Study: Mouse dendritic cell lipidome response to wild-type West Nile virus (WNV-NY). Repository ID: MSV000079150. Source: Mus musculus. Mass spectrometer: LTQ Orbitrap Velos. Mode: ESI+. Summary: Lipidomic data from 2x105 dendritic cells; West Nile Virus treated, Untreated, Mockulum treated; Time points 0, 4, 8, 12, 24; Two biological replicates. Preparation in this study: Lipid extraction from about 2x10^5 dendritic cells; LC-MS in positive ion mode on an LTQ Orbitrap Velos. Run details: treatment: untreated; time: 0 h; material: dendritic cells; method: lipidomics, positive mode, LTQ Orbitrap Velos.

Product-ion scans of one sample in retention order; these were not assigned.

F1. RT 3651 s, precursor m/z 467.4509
95.0866[999]|97.1022[363]|107.0865[68]|109.1023[726]|111.1181[172]
120.1529[48]|121.1027[155]|123.1182[328]|132.8463[45]|133.8569[56]
135.1180[201]|137.1332[143]|139.1133[69]|149.1333[96]|155.1451[174]
163.1483[63]|200.2017[127]|228.2352[149]|237.8565[49]|256.2668[292]
257.2708[70]|367.3868[134]|368.9474[60]|377.3443[110]|396.9506[54]
444.1557[57]

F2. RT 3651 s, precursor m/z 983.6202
117.0760[49]|133.0989[45]|159.9997[44]|163.1135[412]|173.1284[41]
181.1237[268]|196.1301[48]|215.8155[49]|219.1766[999]|230.2089[47]
268.0658[43]|313.2215[102]|326.9125[56]|385.4026[44]|458.0818[45]
702.3274[46]|711.9509[44]|723.4808[51]

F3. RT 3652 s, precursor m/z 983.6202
219.1690[78]|401.2237[43]|592.4109[22]|630.5192[24]|636.4080[241]
648.2925[429]|683.4463[21]|686.4631[71]|692.4752[57]|701.5842[35]
702.4071[32]|703.5364[28]|704.4045[280]|724.5508[29]|727.5212[65]
741.4473[82]|742.3655[999]|796.6411[35]|798.3564[758]|799.0878[52]
800.6093[24]|853.2925[74]|854.4825[220]|927.4978[31]|939.7891[27]
965.8774[67]

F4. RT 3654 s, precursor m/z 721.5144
183.9824[999]|185.0467[278]|186.0331[111]|187.1701[85]|283.2412[67]
297.2324[175]|336.3159[78]|337.3562[179]|355.2099[84]|362.3445[94]
367.4027[77]|370.9956[244]|386.3579[115]|397.3425[81]|437.4541[159]
438.3278[84]|451.5257[170]|465.5368[500]|493.4847[169]|507.6943[142]
515.5555[68]|577.9175[73]|580.5985[201]|590.4556[67]|591.6951[75]
603.5415[99]|631.7839[310]|641.0884[90]|649.4226[250]|661.5243[224]
663.6012[96]|665.4242[419]|686.2596[90]|702.7476[64]|703.6663[454]
704.5768[55]

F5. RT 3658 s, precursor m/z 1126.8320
297.2410[98]|410.3818[125]|463.4618[130]|518.7240[129]|519.3639[100]
595.4083[214]|613.7854[133]|693.5868[98]|694.4732[121]|731.5520[113]
774.1313[97]|781.6525[143]|822.9668[156]|842.6522[229]|920.7382[148]
936.5747[647]|1010.9830[279]|1012.6384[182]|1013.7991[212]|1021.8918[111]
1029.1898[257]|1031.2732[102]|1043.4144[152]|1058.7322[167]|1061.3345[251]
1067.8364[246]|1079.1073[210]|1080.2644[109]|1082.9098[177]|1085.8159[172]
1090.9012[267]|1091.9548[281]|1107.6776[107]|1108.6538[999]|1110.0209[240]
1117.2017[114]

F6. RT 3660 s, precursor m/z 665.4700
184.0753[193]|185.0785[30]|441.2057[24]|495.2714[61]|496.2738[361]
497.2780[495]|551.3349[44]|552.3374[455]|553.3406[999]|608.3983[131]
609.4041[723]

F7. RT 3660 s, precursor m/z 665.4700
552.4181[65]|553.4366[147]|608.4847[251]|609.4612[999]|610.3566[22]

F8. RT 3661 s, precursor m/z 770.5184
184.0753[281]|185.0792[20]|205.1607[567]|219.1765[633]|334.1797[80]
552.3486[212]|629.5569[34]|770.5186[999]

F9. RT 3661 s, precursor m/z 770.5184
184.0183[110]|203.0515[63]|205.1241[106]|219.1177[718]|334.1832[236]
551.6082[57]|552.3817[999]|553.3599[46]|628.8957[43]|629.6283[505]
649.2935[21]|714.4989[130]|735.5649[102]|752.9119[50]|753.7262[79]

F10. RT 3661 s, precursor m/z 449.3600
93.0712[126]|95.0866[929]|97.0660[90]|97.1023[792]|107.0865[176]
109.1023[999]|110.1056[60]|110.1208[65]|111.1180[604]|119.0874[77]
121.1021[249]|123.1182[608]|124.9490[60]|125.1331[194]|127.1141[67]
129.0241[63]|133.1026[86]|135.1178[244]|137.1339[257]|145.0100[59]
147.1186[117]|149.1343[101]|150.0278[67]|151.1501[201]|163.1501[141]
165.1657[113]|175.1491[65]|179.1824[93]|184.2079[914]|185.2117[164]
247.2486[70]|294.2798[118]|399.3955[96]|413.4182[176]|430.4111[88]
431.4295[299]

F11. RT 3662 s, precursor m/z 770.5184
184.0506[98]|203.0922[62]|205.1873[120]|219.1302[736]|334.2008[237]
497.4548[20]|551.3922[38]|552.4088[999]|553.3160[51]|628.6761[27]
629.5985[582]|714.5299[94]|735.7135[107]|751.8654[26]|752.7400[42]
753.7360[116]

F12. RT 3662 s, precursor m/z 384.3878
327.0812[194]|328.0847[999]|329.3350[23]|330.3376[44]

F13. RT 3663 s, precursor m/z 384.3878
327.0999[111]|328.1657[438]|329.3497[439]|330.3680[109]|349.3455[26]
366.3545[62]|367.3534[999]

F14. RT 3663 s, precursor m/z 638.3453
337.0273[42]|393.0899[74]|394.0937[64]|469.2187[29]|470.2226[68]
525.1835[73]|525.2770[30]|526.1888[265]|526.2850[94]|581.2501[117]
582.2520[999]

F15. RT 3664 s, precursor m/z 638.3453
526.3611[56]|581.2897[183]|582.2862[999]|583.2777[31]|619.5762[23]
620.7546[46]|621.4092[245]

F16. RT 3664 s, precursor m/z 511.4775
91.9361[295]|95.0858[676]|97.1021[910]|109.1019[674]|111.1180[483]
121.1021[507]|124.0696[335]|181.2318[382]|223.0520[733]|224.0565[600]
231.7424[348]|240.9914[350]|247.0578[361]|255.2536[968]|256.2587[566]
263.1269[364]|282.2824[418]|283.2860[999]|300.3145[403]|358.1527[407]
375.4144[602]|393.4111[697]|403.3960[518]|412.2392[330]|421.4050[660]
426.1621[329]|455.1353[918]|455.2039[672]|495.2499[913]

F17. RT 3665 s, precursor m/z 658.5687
97.9352[27]|100.8650[26]|116.8773[22]|123.1202[27]|181.8138[29]
185.0829[68]|237.0818[999]|238.0826[287]|239.0782[364]|268.2063[27]
305.2786[25]|312.9094[29]|313.0977[36]|315.0906[24]|379.2763[25]
385.2627[68]|387.3063[30]|394.4032[29]|413.2944[55]|456.9869[34]
483.2276[33]|495.4451[101]|496.7294[24]|509.4635[39]|533.0359[28]
539.3997[34]|557.3160[39]|580.9616[25]

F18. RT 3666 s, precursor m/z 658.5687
237.1389[123]|238.0955[37]|239.1188[62]|336.3785[61]|371.3797[60]
377.3809[80]|385.2349[144]|394.4522[76]|399.3386[111]|413.4460[212]
427.4500[44]|441.4562[67]|452.3483[106]|453.3009[56]|483.4504[63]
495.5898[454]|497.4830[140]|509.5512[285]|511.5731[85]|523.6074[68]
539.5810[42]|581.5966[66]|595.6467[49]|599.6038[41]|602.4631[70]
603.5023[45]|608.6041[83]|609.2726[999]|610.2870[210]|612.6596[35]
613.5623[205]|623.6603[143]|630.5164[52]|639.9268[75]|640.6790[348]
641.5607[770]

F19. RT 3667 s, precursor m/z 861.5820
651.3336[155]|749.3441[113]|750.4006[29]|805.4198[999]|806.4136[184]
842.8982[21]

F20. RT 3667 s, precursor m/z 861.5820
314.3532[22]|315.3644[34]|387.1854[32]|651.3650[168]|749.3698[116]
750.4127[33]|805.4298[999]|806.4541[229]|843.0939[20]|843.7292[41]

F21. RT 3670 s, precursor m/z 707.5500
184.0320[999]|185.0304[191]|651.4087[452]

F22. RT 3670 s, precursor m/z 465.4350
95.0866[58]|97.1023[96]|109.1024[52]|111.1182[65]|121.1025[27]
123.1182[36]|125.1340[26]|127.0768[51]|133.1027[22]|135.1183[23]
137.1340[23]|147.1184[21]|151.1135[27]|161.1344[23]|165.1293[23]
357.3558[67]|365.3818[999]|375.3661[75]|393.3770[366]|465.4342[111]

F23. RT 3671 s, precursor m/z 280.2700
95.0866[65]|97.1022[31]|100.0768[19]|107.0866[15]|109.1023[65]
111.1180[19]|114.0926[44]|121.1025[32]|123.1181[45]|128.1082[41]
133.1026[23]|135.1182[35]|137.1339[36]|139.1130[13]|142.1240[44]
147.1183[32]|149.1340[40]|151.1496[42]|153.1287[15]|156.1400[32]
161.1341[29]|163.1498[33]|165.1289[14]|165.1655[47]|167.1449[14]
170.1557[33]|175.1500[31]|179.1812[45]|184.1714[36]|189.1655[20]
198.1875[23]|221.2288[24]|224.0573[13]|245.2290[322]|263.2396[531]
280.2665[999]

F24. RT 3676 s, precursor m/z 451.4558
95.0866[146]|97.0659[14]|97.1022[130]|103.0765[23]|107.0867[11]
109.1023[125]|111.0816[16]|111.1180[86]|115.0767[14]|121.1025[21]
123.1181[81]|125.0974[26]|125.1338[33]|129.0922[12]|135.1181[33]
137.1338[48]|139.1131[32]|149.1340[33]|151.1496[23]|153.1290[31]
163.1497[25]|165.1655[15]|167.1447[24]|177.1654[18]|181.1604[21]
191.1816[14]|195.1763[16]|209.1921[12]|229.2184[12]|243.2341[12]
361.3849[20]|377.3813[21]|379.3963[27]|397.4080[475]|398.4124[32]
451.4557[999]

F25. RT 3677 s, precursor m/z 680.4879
122.1001[170]|165.1070[161]|169.0799[203]|203.8476[174]|311.0894[180]
332.0402[198]|369.1855[999]|433.1563[285]|512.5915[195]|538.1063[223]
547.5341[207]|624.2924[686]

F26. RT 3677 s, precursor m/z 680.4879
219.1703[32]|264.3148[42]|283.1979[25]|312.1802[30]|369.2120[144]
370.3575[21]|380.3570[38]|417.1576[32]|418.2700[32]|422.6559[22]
424.4372[99]|433.1825[151]|434.2348[28]|435.3788[28]|437.1315[26]
470.9749[22]|474.2220[55]|479.5415[22]|502.5173[20]|508.4968[28]
546.6531[23]|568.4164[63]|578.6162[25]|595.2731[60]|608.6802[65]
617.9268[25]|620.5167[29]|621.3353[142]|623.3154[194]|624.4035[999]
625.3889[39]|634.5589[24]|651.4469[101]|662.6428[218]|663.6328[210]
669.2278[33]

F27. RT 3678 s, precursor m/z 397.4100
93.0709[179]|95.0866[693]|97.0659[265]|97.1022[764]|101.0608[231]
103.0765[999]|107.0865[257]|109.1023[449]|111.0816[239]|111.1180[277]
115.0766[140]|117.0922[375]|121.1024[457]|123.1182[248]|125.0974[436]
131.1079[191]|135.1182[523]|139.1131[466]|145.1238[162]|149.1340[438]
153.1288[279]|159.1398[151]|163.1498[299]|167.1447[196]|173.1553[167]
177.1658[187]|181.1604[122]|187.1713[193]|201.1869[179]|215.2029[194]
223.0543[462]|229.2189[167]|241.0650[220]|243.2343[177]|257.2503[174]
271.2659[136]

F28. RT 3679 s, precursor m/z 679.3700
184.0765[37]|310.3613[25]|417.2707[41]|437.5195[22]|525.3253[45]
545.5646[23]|567.3079[100]|607.6675[60]|623.3812[999]|661.6187[171]
662.5254[49]

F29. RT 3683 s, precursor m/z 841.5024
117.0113[15]|163.1135[14]|184.0754[83]|211.0545[15]|219.1767[417]
321.1282[21]|323.1806[72]|353.1913[118]|361.1005[16]|373.1599[10]
377.1917[86]|417.1637[78]|433.2551[44]|485.2865[8]|489.3186[9]
523.2065[58]|541.3503[59]|549.2594[16]|571.3611[89]|579.2698[143]
589.3715[47]|623.3322[36]|635.3329[97]|785.4388[72]|841.5021[999]

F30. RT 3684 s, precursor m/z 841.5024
184.1152[23]|219.1048[72]|321.1856[21]|323.1407[52]|353.1790[88]
361.0991[25]|377.1796[68]|417.1536[85]|433.2422[32]|467.1674[27]
489.3792[27]|523.2299[340]|541.3481[151]|542.4567[20]|571.3958[246]
579.2814[999]|580.2499[68]|589.4294[173]|605.3762[27]|623.3798[86]
634.7279[36]|635.3655[697]|636.3684[69]|655.5757[23]|656.6698[44]
785.5657[386]|786.5797[39]|806.7147[42]|811.4968[42]|823.7588[38]
824.7180[56]

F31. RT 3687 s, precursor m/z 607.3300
95.0866[53]|97.1022[36]|109.1024[34]|111.1184[20]|123.1184[18]
137.1339[19]|223.0545[48]|224.0574[37]|225.0564[16]|241.0642[38]
242.0685[24]|279.1172[291]|280.1207[329]|281.1232[151]|297.1288[34]
298.1306[50]|299.1341[31]|309.3275[17]|310.3120[37]|323.2837[21]
324.2921[30]|327.3395[39]|335.1808[21]|336.1840[50]|337.1889[27]
341.3202[20]|343.0900[21]|344.0933[28]|345.0958[28]|361.1005[24]
362.1040[31]|363.1050[17]|494.1979[33]|495.2014[50]|551.2654[49]
607.3279[999]

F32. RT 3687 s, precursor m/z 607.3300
159.0739[28]|216.1294[29]|223.0479[47]|224.0503[32]|241.0795[73]
242.0793[66]|243.1648[26]|271.2536[69]|272.2551[98]|273.2303[67]
279.1374[227]|280.1385[235]|281.1344[67]|297.1430[77]|298.1396[104]
299.2285[32]|321.3254[30]|322.4021[37]|323.3564[92]|335.1818[138]
336.2132[259]|337.2098[169]|343.1434[29]|344.1755[37]|353.2164[36]
354.2446[44]|400.2702[29]|438.2034[41]|493.2586[50]|494.2750[176]
495.2958[198]|549.3306[34]|550.3963[247]|551.3735[999]|588.6073[54]
589.6490[85]

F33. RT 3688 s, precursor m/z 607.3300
216.1879[26]|223.0096[55]|224.0312[36]|241.0443[81]|242.0260[48]
243.1103[28]|271.1712[59]|272.1846[95]|273.2086[69]|279.0817[207]
280.1097[223]|281.1290[60]|297.0562[92]|298.1065[99]|299.1232[30]
309.3384[49]|310.3131[30]|322.2910[36]|323.3002[74]|335.1820[150]
336.1785[272]|337.1623[154]|343.0887[31]|344.1476[28]|353.1589[34]
354.1564[46]|400.1915[25]|438.2144[50]|493.2253[55]|494.2111[158]
495.2427[177]|549.3219[32]|550.2797[233]|551.3559[999]|588.6016[61]
589.5782[85]

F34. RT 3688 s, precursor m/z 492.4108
95.0866[50]|97.1022[53]|109.1023[38]|111.1180[39]|114.0925[24]
121.1022[29]|123.1180[27]|128.1081[24]|135.1180[33]|149.1339[36]
228.2345[999]|236.2395[82]|247.2443[98]|264.2713[138]|265.2553[112]
282.2818[314]

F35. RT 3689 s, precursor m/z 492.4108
228.2298[579]|236.2455[26]|247.2672[38]|264.2670[47]|265.2704[100]
282.2669[999]|283.0144[24]|436.4120[23]|447.3611[641]|473.5191[25]
474.4947[356]|475.4208[31]

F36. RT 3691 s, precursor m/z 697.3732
209.0635[22]|221.1801[27]|305.2596[205]|311.2798[52]|312.2326[44]
323.2967[978]|339.9438[281]|395.4549[76]|396.3864[79]|456.3748[26]
457.3309[40]|458.4166[57]|641.5276[41]|651.7622[22]|677.7928[33]
679.0490[122]|680.2350[999]|681.0556[32]

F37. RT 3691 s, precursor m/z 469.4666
149.1920[27]|163.1885[33]|217.2649[41]|231.2610[29]|249.1517[38]
251.2008[23]|259.2871[23]|261.2065[23]|263.2709[23]|277.1713[28]
329.2355[112]|330.1784[31]|379.4462[26]|385.4181[20]|397.4651[275]
413.0920[81]|451.4548[999]|452.3257[110]

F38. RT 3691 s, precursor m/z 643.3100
267.2494[333]|268.2748[116]|269.2343[115]|340.0745[97]|341.1847[68]
341.9995[112]|405.3145[28]|624.4991[32]|626.1833[999]|627.0750[28]

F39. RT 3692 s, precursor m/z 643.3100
267.2761[226]|269.2861[142]|340.2041[68]|341.1115[50]|342.1382[121]
405.2710[48]|624.4514[75]|626.2130[999]|627.4491[24]

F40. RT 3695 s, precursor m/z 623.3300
117.0113[999]|147.0221[135]|147.0819[33]|147.1185[106]|148.1216[31]
159.0223[170]|165.0329[152]|210.9944[26]|211.0540[106]|215.0854[116]
223.0541[41]|229.0050[63]|241.0655[20]|245.0002[51]|267.1170[31]
279.1174[27]|297.1287[21]|305.0372[22]|315.1389[21]|323.1807[54]
331.0896[49]|353.1912[99]|361.1004[135]|371.2025[44]|378.0984[27]
387.1527[40]|417.1632[122]|433.1587[90]|434.1617[146]|435.1640[43]
623.3237[80]
